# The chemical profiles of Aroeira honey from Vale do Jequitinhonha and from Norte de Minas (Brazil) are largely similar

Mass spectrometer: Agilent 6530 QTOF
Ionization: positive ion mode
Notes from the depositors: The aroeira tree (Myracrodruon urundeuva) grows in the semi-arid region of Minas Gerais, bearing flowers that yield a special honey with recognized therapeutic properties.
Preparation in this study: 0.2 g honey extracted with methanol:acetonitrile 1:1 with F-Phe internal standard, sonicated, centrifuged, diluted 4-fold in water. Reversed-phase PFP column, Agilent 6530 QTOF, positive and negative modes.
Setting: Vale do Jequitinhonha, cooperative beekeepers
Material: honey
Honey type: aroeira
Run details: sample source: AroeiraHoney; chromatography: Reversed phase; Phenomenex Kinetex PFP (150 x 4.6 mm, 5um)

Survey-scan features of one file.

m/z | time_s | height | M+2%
128.951 | 70 | 2.5e4 | -
149.023 | 71 | 1.3e5 | 1
922.009 | 71 | 5.6e4 | 3
301.141 | 71 | 3.0e4 | -
121.051 | 71 | 2.4e4 | -
106.065 | 71 | 1.0e4 | -
413.267 | 71 | 7.1e3 | -
121.029 | 71 | 5.7e3 | -
301.141 | 84 | 2.6e4 | 4
150.027 | 84 | 9.7e3 | -
106.065 | 84 | 9.0e3 | -
116.976 | 103 | 6.3e3 | -
106.065 | 116 | 7.6e3 | -
120.953 | 125 | 7.5e3 | -
109.029 | 125 | 5.6e3 | -
182.963 | 126 | 7.2e4 | -
110.009 | 126 | 7.0e4 | -
183.964 | 126 | 2.0e4 | -
184.961 | 126 | 2.0e4 | -
172.934 | 126 | 1.9e4 | -
174.931 | 126 | 1.3e4 | 22
111.010 | 126 | 1.2e4 | -
112.007 | 126 | 1.2e4 | -
182.902 | 126 | 1.1e4 | -
127.024 | 126 | 1.1e4 | -
108.962 | 126 | 8.8e3 | -
101.977 | 126 | 6.1e3 | -
173.935 | 126 | 6.0e3 | -
112.972 | 126 | 5.9e3 | -
169.894 | 126 | 6.7e3 | -
121.051 | 130 | 1.0e4 | -
112.896 | 134 | 1.9e4 | -
274.873 | 134 | 6.9e3 | -
122.925 | 135 | 2.5e4 | -
290.847 | 135 | 1.8e4 | -
206.886 | 135 | 1.0e4 | -
114.893 | 135 | 9.1e3 | -
280.819 | 135 | 6.4e3 | -
429.240 | 136 | 1.1e4 | -
162.076 | 137 | 9.6e3 | -
